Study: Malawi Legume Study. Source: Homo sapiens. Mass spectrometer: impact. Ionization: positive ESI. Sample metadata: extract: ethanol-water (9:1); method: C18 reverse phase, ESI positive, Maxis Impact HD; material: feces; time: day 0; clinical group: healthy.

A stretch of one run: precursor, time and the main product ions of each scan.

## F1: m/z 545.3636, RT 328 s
104.0982[8] 162.1115[9] 163.1136[9] 166.0628[7] 215.0220[7] 251.1135[10] 282.8235[7] 337.0908[12] 352.0432[16] 419.8419[7] 474.9962[7] 497.8096[8] 532.0684[11] 545.3646[100]

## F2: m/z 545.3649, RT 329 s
113.0615[9] 197.1151[10] 206.9932[8] 216.0308[9] 267.1839[8] 305.9591[9] 337.1050[37] 340.2507[10] 345.0515[8] 410.7710[8] 467.5511[8] 492.5168[9] 503.3329[29] 545.3672[100]

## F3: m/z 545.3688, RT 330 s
127.1085[10] 166.0107[10] 243.1096[8] 254.0156[8] 303.2283[8] 321.0341[8] 337.1032[14] 366.1340[8] 383.0330[11] 389.1115[10] 395.9808[8] 463.3257[8] 540.8765[9] 545.3608[100]

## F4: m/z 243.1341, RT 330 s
105.0328[17] 144.0142[8] 159.8375[11] 162.1042[8] 165.0900[13] 166.8058[9] 175.0987[12] 187.0121[8] 204.1363[8] 220.0311[10] 226.1497[18] 231.0584[11] 241.0869[9] 243.1367[100]

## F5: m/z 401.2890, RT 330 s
81.0601[7] 115.9588[20] 125.0361[6] 191.9631[6] 300.0289[6] 333.9781[7] 356.9885[7] 366.9934[7] 377.0022[11] 377.9928[7] 384.3203[14] 391.0304[7] 399.3042[18] 401.2865[100]

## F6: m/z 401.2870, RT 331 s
115.0347[5] 134.9973[5] 149.0594[7] 156.0775[5] 161.1461[6] 173.1316[5] 262.9225[10] 271.1787[6] 299.1617[6] 312.9863[5] 335.0617[6] 375.7632[7] 399.3094[20] 401.2878[100]

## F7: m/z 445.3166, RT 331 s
94.0723[10] 121.0975[10] 148.0586[9] 166.0603[10] 303.0352[11] 337.1082[12] 344.1752[10] 413.1584[9] 420.0813[8] 421.0737[11] 443.2322[58] 443.3310[11] 443.3631[8] 445.3152[100]

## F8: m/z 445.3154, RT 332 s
95.0108[6] 125.0300[9] 225.0136[7] 260.0096[6] 297.0363[8] 315.1041[8] 316.9491[6] 337.0968[7] 370.9594[6] 399.1470[9] 399.1903[7] 401.1738[6] 443.2380[43] 445.3161[100]

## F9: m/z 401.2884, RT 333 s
115.9655[9] 127.0435[12] 131.0712[12] 151.9790[10] 253.0620[9] 259.9906[12] 263.2289[11] 273.1603[14] 357.0007[16] 378.0062[18] 386.9750[12] 399.0743[13] 399.3070[37] 401.2882[100]

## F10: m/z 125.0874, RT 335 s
83.0600[100] 83.9771[51] 84.9590[90] 97.0267[39] 102.9752[41]

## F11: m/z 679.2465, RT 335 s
135.1061[3] 188.9170[3] 258.2826[3] 337.1043[63] 338.1083[7] 339.1157[4] 341.1590[3] 341.9021[4] 352.0664[3] 365.0817[3] 365.1365[100] 365.3293[3] 366.1397[22] 580.7290[3]

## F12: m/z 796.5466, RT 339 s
193.1211[17] 265.2154[12] 307.1114[20] 352.9741[15] 373.0611[12] 393.4808[12] 492.2437[12] 513.8454[14] 545.3448[12] 577.0799[11] 734.0436[13] 784.4575[12] 793.0178[17] 796.5511[100]

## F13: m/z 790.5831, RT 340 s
135.0059[47] 168.0397[83] 286.0696[41] 293.9241[54] 354.8755[41] 407.2998[41] 448.1042[44] 458.2312[42] 474.4251[51] 532.8847[49] 537.0026[51] 541.4006[46] 677.4402[41] 790.5782[100]

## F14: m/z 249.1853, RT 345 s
85.1053[8] 124.0838[16] 125.0875[10] 133.0702[9] 133.9624[8] 161.0763[8] 177.0153[8] 185.0792[10] 189.0029[8] 193.1189[61] 209.0981[9] 215.0229[7] 218.0322[7] 249.1820[100]

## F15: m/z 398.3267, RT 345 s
85.0273[15] 97.1013[12] 133.0592[16] 226.9309[13] 309.1355[13] 335.0345[15] 337.1028[42] 346.9942[13] 355.9697[12] 367.0051[23] 377.0047[24] 379.3172[20] 396.3144[30] 398.3322[100]

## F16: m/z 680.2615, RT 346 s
180.0801[3] 191.1886[3] 337.0124[4] 337.1049[52] 338.1067[11] 365.0792[4] 365.1370[100] 365.2374[4] 366.1375[23] 408.9152[4] 537.4869[3] 625.1482[3] 635.9978[3] 672.0012[4]

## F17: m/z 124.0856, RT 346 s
79.0524[3] 83.0493[3] 102.0195[3] 108.0698[3] 124.0870[100]

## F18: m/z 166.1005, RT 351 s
80.9486[7] 81.0720[11] 84.0468[8] 84.9590[13] 95.0935[14] 120.9819[18] 123.1157[10] 124.0862[54] 125.0626[7] 143.9838[10] 143.9997[18] 148.0847[9] 162.0125[9] 166.0985[100]

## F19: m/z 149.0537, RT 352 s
104.0081[15] 105.0321[100] 106.0355[21] 136.0918[21]

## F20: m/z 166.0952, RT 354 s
83.0647[6] 84.9584[27] 124.0614[18] 124.0872[100] 125.0839[12] 125.9838[7] 126.0737[7] 138.0278[9] 143.9732[8] 143.9892[11] 151.0090[11] 162.0067[7] 163.0104[6] 166.0978[75]

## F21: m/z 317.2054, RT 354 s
105.0347[12] 149.0599[100] 150.0373[2] 150.0615[21] 151.0696[4] 317.2070[5]

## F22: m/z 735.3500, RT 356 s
175.0011[7] 204.1385[7] 321.1454[15] 337.0991[14] 338.1193[8] 339.1071[8] 387.1903[8] 419.1798[14] 420.0409[7] 421.2338[100] 422.2383[22] 423.2472[7] 616.6738[8] 639.3417[8]

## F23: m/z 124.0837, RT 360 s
83.0591[4] 84.9601[7] 107.0616[4] 124.0864[100]

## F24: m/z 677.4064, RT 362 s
337.1082[70] 338.1158[12] 341.1382[4] 361.9314[4] 363.1144[6] 365.0719[7] 365.1350[100] 365.9594[4] 366.1437[13] 423.0244[4] 538.5308[5] 561.3168[4] 631.4139[8] 677.4120[22]

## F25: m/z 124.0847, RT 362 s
84.0453[5] 115.9408[3] 124.0872[100]

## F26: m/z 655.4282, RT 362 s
87.0445[7] 177.1229[3] 247.8696[3] 323.0272[4] 337.1034[100] 338.1073[99] 339.1077[16] 487.3263[3] 529.2810[3] 554.5635[3] 557.5178[4] 616.2656[4] 631.1397[4] 644.7725[7]

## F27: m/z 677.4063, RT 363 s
86.0964[4] 177.0589[5] 184.0564[7] 184.0758[9] 337.1053[51] 338.1071[15] 365.1340[100] 366.1396[19] 537.4683[6] 538.4952[6] 596.1343[4] 631.3624[6] 631.4017[5] 677.4074[25]

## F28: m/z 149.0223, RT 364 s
105.0335[100] 149.0233[46]

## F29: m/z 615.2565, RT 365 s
145.0489[10] 183.9533[15] 193.9107[10] 209.1022[12] 246.9194[21] 247.9370[30] 266.9317[9] 310.9265[10] 313.2620[19] 334.9399[12] 337.1068[100] 338.1106[37] 413.9812[19] 612.3633[10]

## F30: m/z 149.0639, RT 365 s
77.0426[16] 86.0216[8] 95.0496[7] 105.0335[100] 131.9732[12]

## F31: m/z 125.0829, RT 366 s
84.0489[27] 84.9597[100]

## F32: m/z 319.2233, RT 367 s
136.9290[8] 149.0562[16] 150.0653[7] 167.0463[9] 207.0137[5] 218.0893[6] 237.1107[5] 250.0665[18] 268.0353[8] 277.0782[6] 311.0558[8] 314.9814[6] 319.2210[100]

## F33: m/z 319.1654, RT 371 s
83.0876[92] 116.0039[70] 119.9711[70] 125.0009[68] 171.0431[73] 196.9743[100] 212.1066[59] 215.0625[68] 259.1299[62] 267.0637[65] 275.1658[70] 276.1345[68] 278.1124[76] 317.0507[57]

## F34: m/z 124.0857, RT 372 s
83.0618[1] 113.9467[1] 114.9645[1] 124.0865[100]

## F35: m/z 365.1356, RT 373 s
101.0686[2] 106.0376[2] 180.9890[1] 199.0815[1] 205.1243[1] 215.2609[2] 228.9388[2] 243.0993[2] 293.9858[2] 305.1440[1] 318.1689[1] 326.3087[1] 342.1663[1] 365.1355[100]

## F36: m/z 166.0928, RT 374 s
84.9572[5] 97.0797[7] 124.0861[100] 125.9837[11] 141.0661[5] 143.9967[14] 149.0891[5] 155.0461[13]

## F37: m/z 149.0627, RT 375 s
105.0338[100] 106.0389[13] 121.0270[7] 139.0149[12]

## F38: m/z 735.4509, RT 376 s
87.0442[11] 154.0576[10] 185.1125[9] 207.0694[8] 306.2999[12] 337.1033[9] 420.2993[10] 423.3002[9] 467.1497[9] 490.1618[8] 631.4084[15] 656.6689[10] 668.8871[9] 735.4557[100]

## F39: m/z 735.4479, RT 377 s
87.0481[6] 145.0875[7] 168.0809[5] 179.0646[5] 281.1389[5] 337.1021[10] 424.8965[5] 476.8505[6] 631.4160[7] 634.2349[5] 689.4500[6] 691.4800[5] 731.5098[7] 735.4480[100]

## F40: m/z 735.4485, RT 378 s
87.0459[8] 177.0502[6] 283.1043[8] 364.3032[7] 421.2225[6] 618.5057[9] 629.1913[7] 639.0059[9] 648.6778[9] 689.4348[9] 715.5359[6] 732.4994[9] 732.5554[13] 735.4526[100]

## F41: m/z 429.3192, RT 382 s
86.0321[6] 105.9850[7] 134.9927[8] 179.1757[9] 180.0998[7] 312.9912[7] 339.2869[7] 342.2182[8] 364.0719[7] 372.1842[8] 420.2255[7] 427.1206[7] 427.3607[15] 429.3203[100]

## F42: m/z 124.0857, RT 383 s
123.0895[13] 123.9637[5] 124.0399[3] 124.0870[100]

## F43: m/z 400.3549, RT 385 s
85.0281[100] 85.0995[17] 117.9641[17] 124.0913[18] 129.0769[16] 129.9793[16] 131.0683[19] 151.1133[16] 199.0759[16] 287.1168[22] 338.1025[21] 356.9982[21] 390.4579[22] 398.3214[19]

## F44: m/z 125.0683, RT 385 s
83.0620[32] 84.9438[10] 84.9610[34] 85.0517[14] 125.0698[100]

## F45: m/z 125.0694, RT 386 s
83.0568[20] 84.0558[32] 84.9597[100] 85.0371[37] 107.0601[40] 120.9748[26] 122.0337[43]

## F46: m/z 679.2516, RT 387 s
266.8736[2] 335.2516[3] 337.1038[62] 338.0714[3] 338.1104[7] 365.1355[100] 366.1408[29] 367.1461[3] 369.1909[2] 485.2715[3] 515.0789[2] 529.2992[2] 538.5148[3] 677.4349[3]

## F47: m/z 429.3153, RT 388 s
85.0300[10] 89.0417[6] 101.0712[5] 137.0959[5] 198.8707[6] 213.0771[6] 219.1337[5] 269.1674[6] 337.1991[7] 360.6613[5] 377.1708[6] 426.3615[6] 427.3625[11] 429.3187[100]

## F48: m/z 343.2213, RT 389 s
105.0331[35] 123.0826[6] 163.0741[100] 164.0773[30] 182.9955[5] 217.0158[6] 246.0243[7] 257.0785[6] 283.1530[6] 323.2142[7] 340.8669[6] 341.0999[8] 341.2670[64] 343.2180[70]

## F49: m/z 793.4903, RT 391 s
87.0395[5] 135.0852[6] 141.9276[5] 223.0045[5] 233.0335[6] 304.0863[5] 317.9006[6] 337.0939[8] 447.1567[5] 551.0104[5] 747.4836[9] 789.5320[10] 790.5461[5] 793.4967[100]

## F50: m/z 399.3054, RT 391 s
82.9449[7] 85.0249[11] 90.9756[6] 134.0100[6] 177.9802[7] 277.0709[6] 295.9788[6] 341.0207[6] 357.1355[7] 371.4354[6] 377.0166[8] 380.2726[8] 383.0909[7] 399.3077[100]

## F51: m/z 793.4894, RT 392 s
113.0618[6] 184.0706[5] 254.9236[5] 275.0445[7] 280.9803[5] 304.1544[5] 448.1933[5] 689.4686[7] 747.4748[10] 748.4684[9] 748.5231[5] 750.3052[5] 790.5854[5] 793.4897[100]

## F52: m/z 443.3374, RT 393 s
168.0339[5] 226.0887[5] 261.1698[5] 263.9531[5] 265.0873[6] 287.0951[6] 308.1147[5] 321.2470[6] 355.2853[7] 372.7054[5] 377.2430[8] 432.3865[6] 441.3592[6] 443.3355[100]

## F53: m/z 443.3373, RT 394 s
101.0669[4] 115.0860[4] 159.1167[5] 251.1831[4] 265.2793[4] 268.2911[7] 285.1628[5] 315.0928[4] 336.9289[5] 338.0897[6] 376.9130[6] 401.1062[5] 441.3302[5] 443.3373[100]

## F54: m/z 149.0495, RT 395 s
105.0340[100] 105.0694[6] 112.0765[7] 122.8960[7]

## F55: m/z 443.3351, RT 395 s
101.0714[4] 148.0604[5] 158.1871[6] 191.0146[4] 226.9511[4] 243.9678[4] 250.9298[4] 253.0829[4] 309.1864[4] 315.2488[4] 380.3416[4] 399.0493[4] 431.7313[4] 443.3352[100]

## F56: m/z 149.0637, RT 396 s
88.9526[16] 105.0343[100] 107.9606[13] 110.0854[21] 124.9605[21]

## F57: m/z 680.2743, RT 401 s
266.0768[4] 337.1035[45] 338.1005[6] 338.2125[4] 339.1108[4] 365.0764[11] 365.1360[100] 366.1399[35] 367.1300[5] 368.1550[4] 537.4848[11] 538.5242[6] 677.4296[4] 678.4186[4]

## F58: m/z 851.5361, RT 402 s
149.0595[11] 216.0529[10] 221.0786[7] 403.1345[9] 464.8804[9] 606.5530[10] 676.3889[8] 781.7587[8] 791.8890[8] 806.5222[11] 825.3864[8] 847.5952[15] 847.6577[8] 851.5367[100]

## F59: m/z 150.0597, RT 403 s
95.0503[89] 105.0389[100] 106.0359[61] 110.0694[58]

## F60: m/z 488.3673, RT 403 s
91.0604[13] 125.1288[14] 170.8494[14] 178.9034[14] 211.0805[15] 263.0482[26] 269.1465[16] 319.1091[13] 337.1837[14] 366.1422[11] 427.1046[14] 468.7382[15] 486.3568[12] 488.3697[100]
